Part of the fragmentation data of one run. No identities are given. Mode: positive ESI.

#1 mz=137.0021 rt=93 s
125.0094 16
109.9864 5
106.0075 6
105.0065 12
104.0130 45
102.9479 8
95.9973 60
95.0087 100
88.0003 5
86.9923 68
86.0021 16
77.9871 16
76.9912 12
72.9331 5

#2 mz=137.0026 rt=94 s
125.0120 6
107.9894 17
105.0019 8
104.0145 28
97.0056 5
95.9993 100
95.0097 87
88.0010 5
86.9917 49
86.0036 27
80.9954 6
77.9865 17
76.9987 6
74.0124 5

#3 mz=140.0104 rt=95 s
125.9715 24
125.9540 13
124.9660 25
122.9891 13
119.0173 15
110.0064 13
109.0097 20
101.0037 17
99.0020 100
97.0068 62
88.9664 12
80.9920 15
78.9971 63
78.9604 13

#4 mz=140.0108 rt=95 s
128.0053 12
124.9640 43
122.9701 12
117.0126 35
116.9861 17
110.0030 20
108.9936 17
101.9948 13
99.0052 67
97.0076 100
88.9931 13
80.9935 25
78.9966 58
77.9741 18

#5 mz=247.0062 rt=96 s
189.9162 13
187.0035 60
186.9282 58
171.9042 30
168.9904 19
168.9178 20
159.0069 100
153.8934 29
143.9837 10
143.0130 34
140.9949 13
125.0005 12
108.9116 8
90.9040 23

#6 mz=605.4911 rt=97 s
576.5043 8
575.4818 10
565.9608 11
545.9955 21
545.4915 94
247.9335 16
188.9690 20
173.9456 10
170.9581 100
168.9650 9
155.9347 20
154.9422 7
152.9458 33
137.9233 8

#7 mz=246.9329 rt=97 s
189.9142 15
187.0024 71
186.9283 45
171.9065 45
168.9913 40
168.9180 28
159.0076 100
153.8952 23
143.9829 58
143.0132 70
140.9947 17
125.0009 21
108.9130 12
90.9037 28

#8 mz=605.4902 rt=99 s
576.0015 8
575.4976 12
566.4876 15
546.4848 17
545.9923 15
545.4927 83
536.4767 8
247.9336 7
189.9735 6
188.9678 16
173.9443 9
170.9587 100
155.9344 26
152.9475 57

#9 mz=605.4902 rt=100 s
575.4873 15
566.4826 10
565.9431 11
545.9880 21
545.4907 92
247.9344 11
188.9674 11
173.9426 10
171.9606 15
170.9578 100
155.9337 19
153.9896 10
152.9476 63
137.9265 14

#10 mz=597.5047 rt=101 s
565.9855 9
538.0126 8
537.4990 9
529.5028 10
528.9995 16
528.5024 100
519.4950 16
433.9517 7
330.9646 12
175.0128 9
170.9582 27
168.9838 10
154.9857 8
136.9751 7

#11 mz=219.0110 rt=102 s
219.0094 33
163.9890 6
159.0077 100
158.9549 6
152.9688 6
143.9822 48
140.9958 28
131.0269 7
127.9513 5
125.9725 9
122.9863 6
99.0000 22
97.0106 10
94.0422 7

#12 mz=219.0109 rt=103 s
202.1061 8
177.0144 4
168.9935 6
159.0071 100
158.9577 19
157.0146 6
143.9840 43
143.9374 8
140.9959 22
134.9543 9
117.0151 6
99.0033 5
97.0017 9
78.9959 7

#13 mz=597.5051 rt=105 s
565.9653 13
545.9713 10
537.4981 24
528.9977 17
528.4985 100
520.0070 8
519.4910 42
507.5073 10
498.4977 21
451.4915 24
415.0862 10
172.9966 11
154.9870 19
152.9453 13

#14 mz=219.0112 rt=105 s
219.0120 13
216.9840 7
163.9849 6
161.0629 5
159.0077 100
158.9533 28
157.0172 8
143.9841 58
140.9954 24
125.9708 13
119.9301 7
104.0144 6
99.0020 6
97.0047 9

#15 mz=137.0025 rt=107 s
125.0099 7
104.0135 39
100.9975 6
97.0044 15
95.9993 75
95.0092 100
87.9262 7
86.9927 65
86.0033 21
85.8808 7
77.9870 9
75.9096 7
74.0103 6
71.0594 7

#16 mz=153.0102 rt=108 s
141.0124 11
140.9806 36
123.0069 9
122.9693 10
118.0167 24
110.0198 21
109.0159 8
108.9842 14
104.9943 26
101.0139 17
97.0074 100
90.9792 9
78.9975 30
74.9300 10

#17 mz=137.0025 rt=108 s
125.0119 9
116.0311 7
116.0062 28
108.0134 12
104.0163 24
103.9974 7
99.0071 9
95.9990 57
95.0093 98
86.9924 100
86.0034 31
78.0116 7
77.9891 31
76.9965 8

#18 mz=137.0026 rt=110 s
125.0110 21
116.0053 9
109.9863 11
106.9983 6
105.0056 6
104.0138 61
97.0072 6
95.9987 59
95.9731 5
95.0091 60
87.0919 6
86.9916 100
86.0023 45
77.9866 13

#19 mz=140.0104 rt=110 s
140.0129 19
125.9563 22
125.0008 19
124.9652 78
110.0098 41
108.9924 19
105.9577 20
101.9949 19
99.0031 100
97.0112 20
93.0729 17
80.9916 38
79.0156 17
78.9969 43

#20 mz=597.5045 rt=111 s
565.9735 10
546.5181 11
545.9506 14
541.0184 8
537.4885 18
529.0018 42
528.5018 100
520.4886 8
519.9941 20
507.5009 14
489.4876 8
245.9357 9
172.9518 9
154.9899 14

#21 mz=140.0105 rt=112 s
136.0497 6
125.9698 13
124.9658 20
117.9875 6
117.0138 6
110.0131 10
106.0137 8
104.9583 18
99.0042 66
97.9960 9
97.0079 100
96.9859 5
80.9926 8
78.9954 14

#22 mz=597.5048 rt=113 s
528.5006 100
519.4966 58
508.0080 12
507.4953 27
499.0172 11
498.4818 15
492.9273 11
489.4974 10
453.9565 18
322.9099 14
172.9956 14
154.9856 13
152.9461 13
136.9763 13

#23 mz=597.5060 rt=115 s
566.9572 9
565.9623 19
545.9568 19
537.5039 19
529.4813 9
528.9995 35
528.5016 100
519.4954 30
519.4447 9
498.4911 9
451.4932 10
442.4877 10
172.9950 14
154.9849 15

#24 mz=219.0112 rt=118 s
219.0104 18
201.0014 11
161.0047 18
159.0075 100
158.9524 21
145.9768 8
143.9849 58
143.9314 9
140.9990 27
140.0483 7
125.9718 12
120.0286 8
105.0736 6
99.0022 8

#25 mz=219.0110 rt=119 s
219.0120 22
177.0586 7
159.0078 100
158.9543 28
145.9805 8
143.9807 60
143.9263 21
140.9983 22
134.9530 13
125.9722 15
117.0125 8
110.9906 6
85.0009 11
78.9984 8

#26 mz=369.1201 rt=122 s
232.9583 3
188.9644 3
178.0574 9
177.0557 100
172.9931 3
172.9474 2
149.0597 39
146.0321 5
145.0287 74
134.0368 8
118.0361 3
117.0339 34
106.0408 3
89.0379 15

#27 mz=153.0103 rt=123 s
141.9880 9
141.0171 27
139.0024 15
123.0077 19
118.0157 17
110.0182 18
109.0124 16
104.9944 25
104.9525 20
101.0143 18
97.0078 100
90.9818 25
88.9725 8
78.9965 50

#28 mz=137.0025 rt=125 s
134.0138 6
125.0105 5
116.0060 22
108.0171 8
104.0152 46
97.0006 5
95.9995 84
95.0091 100
90.9894 6
87.9982 10
86.9926 77
86.0048 22
78.9950 5
77.9866 40

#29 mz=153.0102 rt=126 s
141.9881 12
141.0137 24
140.9808 46
139.0000 11
123.0089 38
110.0199 32
104.9958 9
101.0127 19
97.0074 100
96.9861 10
90.9771 12
88.9923 10
79.0207 16
78.9959 41

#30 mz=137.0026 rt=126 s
125.0123 6
116.0047 10
108.0101 7
107.9919 11
104.0142 42
99.0046 9
97.0054 22
95.9985 91
95.0085 100
88.0000 9
86.9934 83
86.0037 57
77.9876 14
76.9973 6

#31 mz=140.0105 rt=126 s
126.9568 15
125.9748 20
124.9638 73
119.0146 31
117.0138 26
106.9883 17
99.0036 68
97.0075 100
93.9788 17
88.9935 25
80.9926 36
79.0131 20
78.9814 16
75.9342 18

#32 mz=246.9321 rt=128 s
189.9118 18
187.0013 63
186.9279 68
172.9047 9
171.9044 78
168.9932 22
168.9185 54
159.0068 100
153.8946 45
143.9832 44
143.0125 62
140.9969 17
125.0023 32
90.9041 19

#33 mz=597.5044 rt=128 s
537.4957 23
529.0006 21
528.4990 100
520.0032 9
519.4962 48
507.5017 16
499.0025 16
451.4988 11
425.0540 11
395.4819 15
342.9179 18
170.9569 11
154.9825 11
136.9762 15

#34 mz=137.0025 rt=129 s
116.0060 8
108.0100 5
104.0142 45
100.9939 4
100.9433 4
99.0061 11
97.0040 5
95.9984 44
95.0093 100
87.9989 3
86.9931 86
86.0016 20
79.0192 3
77.9869 29

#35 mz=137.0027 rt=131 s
116.0030 4
104.0142 53
97.9910 4
97.0026 12
95.9987 72
95.0088 100
87.9944 10
87.9256 4
86.9923 80
86.0027 27
79.0202 4
78.9918 4
77.9866 39
76.9983 5

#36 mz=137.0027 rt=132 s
116.0060 5
113.0235 6
107.9917 5
104.0139 61
101.9969 7
97.0014 14
95.9984 80
95.0089 100
87.9957 12
87.9295 9
86.9924 75
86.0025 59
77.9882 10
76.9977 13

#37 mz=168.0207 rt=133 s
138.9921 19
138.0185 53
111.0031 20
110.0075 13
109.0060 21
108.0159 53
101.9983 61
101.0053 9
100.0010 100
92.9937 14
91.9824 8
90.9964 8
87.0183 9
83.9748 8

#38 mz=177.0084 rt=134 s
126.0091 8
125.0112 10
118.0010 11
117.0054 11
116.0055 32
106.9993 7
105.0122 16
104.0143 52
97.0025 15
96.0064 33
95.0087 100
86.9963 10
86.0031 33
76.9981 10

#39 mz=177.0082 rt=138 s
162.0313 94
147.0061 13
134.0360 46
121.0639 18
117.0044 16
116.0058 16
105.0458 17
104.0139 40
96.0062 20
95.0095 100
91.0542 15
86.9970 22
86.0038 23
78.0449 17

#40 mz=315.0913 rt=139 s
219.0651 9
191.0713 2
188.0407 2
187.0383 3
178.0602 4
177.0546 44
163.0766 6
162.0302 13
134.0359 4
131.0455 3
121.0666 5
95.0470 2
91.0563 3
79.0206 100

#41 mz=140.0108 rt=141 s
125.9566 24
125.0013 22
124.9610 40
117.0151 48
108.9906 28
106.9611 16
104.9572 18
99.0026 90
97.0071 100
93.9731 23
88.9904 51
81.9977 23
80.9938 27
78.9977 30

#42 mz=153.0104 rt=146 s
141.9904 16
141.0152 73
140.9792 42
139.0021 21
125.0024 15
123.0072 42
122.9698 14
104.9944 19
101.0142 18
97.0078 100
96.9721 15
79.0231 12
78.9954 31
74.9319 23

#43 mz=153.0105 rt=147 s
143.9666 10
141.9904 8
141.0152 30
140.9810 10
123.0089 12
118.0164 22
110.0187 19
108.9880 9
106.9752 10
101.0145 21
97.0086 100
79.0204 18
78.9972 26
78.0124 7

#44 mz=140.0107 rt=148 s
128.9475 10
127.9719 14
125.9564 10
116.9922 11
110.9857 14
109.9787 12
109.0040 14
101.9893 11
99.0038 100
97.0067 89
95.0078 20
92.9675 10
88.9877 11
86.9762 14

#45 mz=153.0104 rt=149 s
141.9865 17
141.0156 18
139.0075 9
132.0135 12
123.0075 32
122.9685 15
118.0194 14
118.0053 7
101.0152 15
97.0075 100
88.9870 9
79.0191 14
78.9977 39
74.9307 11

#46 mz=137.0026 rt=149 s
125.0105 6
116.0046 23
104.0135 49
102.9531 9
97.0035 13
95.9986 41
95.0098 76
87.9953 9
86.9929 100
86.0736 4
86.0030 26
79.0200 5
77.9880 45
76.9969 10

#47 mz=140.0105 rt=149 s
125.0014 17
124.9642 22
123.9939 8
120.8375 16
119.0162 12
117.0242 11
110.0112 11
99.0030 29
97.0084 100
88.9921 15
80.9883 11
78.9968 7
78.9660 9
71.9730 11

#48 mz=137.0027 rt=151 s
125.0129 6
116.9939 4
116.0073 11
106.9997 6
104.0143 32
99.0077 13
97.0036 13
95.9995 60
95.0097 100
87.0998 4
86.9925 62
86.0034 13
77.9763 7
76.9971 9

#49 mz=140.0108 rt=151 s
125.9714 10
120.9919 13
119.0140 10
116.9990 26
110.0095 35
108.9707 29
99.0034 100
97.0080 67
80.9931 17
79.9783 26
78.9881 45

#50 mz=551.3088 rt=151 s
222.1929 11
221.1901 100
203.1778 58
149.1322 12
147.1167 12
140.0695 13
135.1164 44
127.1135 12
119.0858 45
105.0668 15
95.0846 10
93.0716 13
85.0278 10
81.0685 23

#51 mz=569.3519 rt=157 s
491.3402 36
473.3285 64
455.3157 66
437.3072 88
426.3107 28
425.3073 100
419.2950 39
407.2921 25
201.1281 26
161.0963 38
159.1176 31
147.1165 31
133.1010 28
79.0208 45

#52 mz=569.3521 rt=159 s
491.3438 37
473.3294 31
455.3142 50
438.3069 35
437.3066 94
425.3077 100
419.2913 29
407.2975 26
203.1450 25
201.1310 37
173.1320 28
157.1035 27
147.1171 44
133.1012 25

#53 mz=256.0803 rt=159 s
225.0448 16
207.0240 12
178.9483 43
178.9114 19
168.9532 12
160.9497 18
155.9812 15
152.9667 47
150.9520 15
134.9568 100
119.9345 13
107.0518 35
79.0199 47
72.9333 14

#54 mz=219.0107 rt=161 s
219.0081 10
177.0584 4
168.0477 4
159.0065 100
158.9558 12
153.9301 4
143.9828 39
140.9965 25
138.9848 3
127.9763 3
122.9859 7
120.9829 4
97.0071 11
77.0343 4

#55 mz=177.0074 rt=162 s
147.0048 16
126.0100 6
125.0125 8
118.0021 7
117.0042 17
116.0066 24
108.9961 7
105.0120 7
104.0146 50
97.0052 9
96.0048 22
95.0091 100
86.9955 11
86.0023 18

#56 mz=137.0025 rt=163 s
125.0125 8
116.0065 15
114.0233 4
104.0148 63
97.0038 18
95.9994 94
95.0090 100
87.9962 7
87.9287 5
86.9928 75
86.0026 24
77.9882 19
76.9967 6
72.9893 6

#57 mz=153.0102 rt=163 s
141.0156 40
140.9798 56
123.0084 63
122.9688 17
120.9873 27
118.0153 33
109.0147 34
108.9885 21
101.0121 58
98.9477 18
97.0070 100
88.9903 24
78.9973 89
74.9310 43

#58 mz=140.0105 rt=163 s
131.9978 17
128.0178 17
125.9611 22
125.0004 18
124.9653 46
110.0089 31
109.9763 15
108.9991 18
99.0022 79
97.0075 100
88.9922 18
80.9835 25
80.8954 23
78.9990 31

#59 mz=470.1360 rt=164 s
347.0820 9
327.0571 13
309.0582 9
257.0331 10
253.0917 15
219.0202 28
215.0203 23
197.0112 10
149.0596 18
132.0525 8
131.0489 100
121.0626 9
105.0363 17
81.0333 8

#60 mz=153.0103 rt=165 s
141.0160 46
140.9783 21
123.0085 44
120.0280 9
115.0125 10
110.0195 11
109.0105 17
106.9959 19
104.9953 20
101.0136 10
97.0081 100
88.9926 10
78.9959 46
74.9296 13

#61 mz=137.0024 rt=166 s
125.0116 5
116.9976 4
116.0055 20
109.9950 6
104.0133 51
97.0061 17
95.9980 68
95.0098 72
88.9937 4
86.9926 100
86.0029 28
82.9869 4
77.9881 22
74.9733 8

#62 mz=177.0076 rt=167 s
147.0059 10
126.0092 18
125.0111 10
117.9980 9
117.0039 30
116.0064 41
105.0129 14
104.0146 59
97.0022 10
96.0074 30
95.0091 100
87.9946 10
86.9949 18
86.0042 24

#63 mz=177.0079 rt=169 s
147.0052 14
125.0117 11
118.0007 9
117.0029 10
116.0072 14
108.9936 4
105.0128 17
104.0141 39
97.0034 10
96.0057 31
95.0093 100
87.9982 4
86.9942 17
86.0044 21

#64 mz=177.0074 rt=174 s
126.0099 10
125.0105 17
117.9996 13
117.0041 20
116.0044 21
108.9948 12
105.0131 13
104.0150 59
97.0017 10
96.0035 40
95.0093 100
87.9939 10
86.9962 17
86.0030 28

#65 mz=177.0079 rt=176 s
147.0057 9
146.0078 6
125.0113 9
117.9985 5
117.0040 13
116.0051 20
105.0115 11
104.0143 48
97.0033 9
96.0045 28
95.0090 100
86.9955 12
86.0034 34
76.9965 6

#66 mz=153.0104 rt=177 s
142.9940 14
141.0182 10
140.9767 11
132.0145 11
123.0094 32
122.9698 16
110.0195 46
104.9961 23
101.0138 44
97.0077 100
88.9945 16
78.9961 34
74.9290 14
72.9367 15

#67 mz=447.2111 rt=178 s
388.2095 31
387.2067 100
370.2029 10
369.1961 75
351.1809 35
287.1161 36
269.1048 19
259.1200 10
255.0841 7
248.0889 9
247.0843 35
243.0907 9
231.0906 14
229.0736 14

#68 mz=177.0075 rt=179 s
147.0052 8
125.0112 13
118.0012 18
117.0030 21
116.0061 22
105.0130 8
104.0145 65
97.0058 7
96.0059 37
95.0089 100
86.9942 8
86.0039 31
77.9898 9
76.9981 10

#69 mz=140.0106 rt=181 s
124.9668 48
119.0179 17
117.0138 14
111.0018 17
110.0112 17
101.9930 18
99.0043 100
97.9970 24
97.0100 61
88.9941 40
88.0007 19
87.9868 17
80.9772 15
78.9977 58

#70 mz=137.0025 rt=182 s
125.0116 12
116.0071 21
106.9999 7
104.0137 54
102.9534 6
99.0041 6
97.0037 6
95.9988 62
95.0085 100
87.9981 9
86.9918 89
86.0029 33
77.9885 31
76.9974 8

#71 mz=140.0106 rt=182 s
129.0018 19
127.9546 19
126.8974 13
125.0004 16
124.9663 22
121.9814 16
117.0174 60
115.0183 16
110.0093 19
108.9682 16
100.9948 18
99.0029 100
97.0105 35
78.9862 14

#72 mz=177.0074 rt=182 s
147.0056 10
126.0094 9
125.0106 7
117.0046 15
116.0057 18
108.9964 6
105.0136 5
104.0141 52
97.0054 7
96.0053 27
95.0087 100
87.9965 7
87.0012 11
86.0029 18

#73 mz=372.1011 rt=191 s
303.0842 17
212.9924 22
179.0046 41
171.0020 22
161.0625 22
152.9914 63
146.0084 34
134.9802 45
125.0115 59
116.0062 100
106.9998 41
104.0146 32
95.0099 21
79.0189 35

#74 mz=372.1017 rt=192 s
294.9497 38
281.1053 31
193.0491 50
179.0099 43
178.0254 48
152.9903 59
146.0101 33
134.9803 35
125.0105 100
116.0068 96
105.0697 31
104.0148 41
95.0108 48
79.0207 64

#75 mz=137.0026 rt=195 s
116.0075 16
109.9869 6
107.9907 5
107.0031 6
104.0139 48
97.0011 8
95.9986 82
95.0093 100
91.0888 5
87.9962 12
87.9273 5
86.9924 75
86.0039 48
77.9875 33

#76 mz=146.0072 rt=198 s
136.9553 30
134.9188 72
132.9267 26
116.9076 56
116.0055 60
115.9758 26
107.9515 48
106.9729 34
104.0145 68
96.0019 43
95.0079 100
90.9476 69
79.0207 40
77.9868 48

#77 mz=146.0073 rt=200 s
138.9520 13
136.9602 13
136.9137 15
134.9204 22
116.9081 12
104.0134 84
95.9995 58
95.0093 100
91.9499 18
90.9458 14
86.9918 40
86.0043 76
77.9859 31
72.9363 21

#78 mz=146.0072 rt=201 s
125.9822 14
124.9922 12
116.9104 19
116.0065 19
108.9550 14
104.0141 69
95.9971 50
95.0097 100
90.9475 38
88.9700 12
87.9981 20
86.9922 39
86.0028 45
77.9873 13

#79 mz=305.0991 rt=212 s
208.0624 36
176.9947 34
170.9997 35
146.9953 39
141.0214 53
134.9814 29
133.1001 51
132.0452 33
120.0915 43
119.0871 100
116.9872 29
107.0837 94
98.9746 48
91.0549 45

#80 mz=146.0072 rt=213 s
134.9216 12
118.9269 11
116.9764 10
116.9134 12
116.0066 15
108.9591 17
104.0140 30
95.9981 24
95.0086 100
90.9477 34
86.9930 52
86.9520 8
86.0019 27
74.9659 6

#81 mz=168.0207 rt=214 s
138.9923 11
138.0191 34
133.9920 9
111.0048 8
110.0104 28
109.0065 45
108.0163 100
102.9993 22
101.9976 80
101.0015 23
100.0016 60
92.9928 24
91.9855 17
78.9974 8

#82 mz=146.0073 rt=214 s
136.9175 37
134.9196 31
118.9057 27
114.9057 17
108.0133 21
104.0139 81
96.0000 34
95.0082 100
94.9917 24
90.9456 38
87.0121 25
86.9921 97
86.0024 32
70.9556 26

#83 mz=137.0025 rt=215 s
125.0109 7
116.0075 9
108.0154 8
106.0097 12
104.0151 49
102.9475 8
97.0042 10
95.9979 100
95.0089 92
87.9288 7
86.9931 93
86.0036 31
80.9498 7
72.8792 7

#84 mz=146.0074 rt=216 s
134.9188 17
116.0054 28
104.0139 100
103.9844 9
96.0000 46
95.0085 92
90.9472 35
87.9910 11
86.9929 53
86.0017 34
78.0149 10
72.9356 28
71.9556 16
70.9558 16

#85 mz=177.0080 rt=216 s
146.0075 6
125.0101 10
118.0012 10
117.0039 16
116.0072 18
108.9945 8
105.0117 15
104.0143 32
97.0039 8
96.0062 32
95.0091 100
87.9991 7
86.9923 19
86.0040 39

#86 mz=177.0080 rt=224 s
147.0056 11
126.0089 6
125.0114 13
118.0010 8
117.0037 7
116.0060 30
105.0124 16
104.0142 38
97.0041 8
96.0043 31
95.0093 100
86.9975 15
86.0030 27
76.9984 11

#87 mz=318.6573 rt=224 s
280.1475 17
240.9902 44
240.1011 32
190.9659 36
184.0736 50
180.9836 81
172.9583 26
162.9747 44
124.9980 31
112.9923 18
104.1071 18
102.9708 27
86.0956 34
84.9593 100

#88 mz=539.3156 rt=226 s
539.3158 26
510.2861 14
509.7813 20
502.3362 42
473.2053 31
250.9589 15
233.0090 22
216.9821 21
184.0751 40
172.9511 19
125.0031 22
105.1099 25
104.1068 100
86.0880 14

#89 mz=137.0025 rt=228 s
118.9460 7
116.0042 9
104.0145 68
103.9316 11
95.9994 68
95.0086 100
94.9698 9
86.9939 56
86.9720 7
86.1211 6
86.0045 14
85.9850 6
77.9878 12
71.0050 5

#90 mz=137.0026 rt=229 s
110.8753 4
109.9884 8
108.0030 5
104.0142 40
103.9954 7
95.9979 62
95.9515 5
95.0094 100
87.9969 12
86.9924 61
86.0018 30
79.0201 5
78.0096 8
76.9977 9

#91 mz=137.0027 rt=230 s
125.0069 5
118.9503 8
116.0060 41
104.0137 27
102.9514 5
95.9988 99
95.9813 13
95.0104 100
86.9933 69
86.0035 22
78.9913 7
77.9870 27
70.9812 6
69.9840 5

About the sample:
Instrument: Maxis II HD Bruker q-TOF
Sample: run type: standard
Title: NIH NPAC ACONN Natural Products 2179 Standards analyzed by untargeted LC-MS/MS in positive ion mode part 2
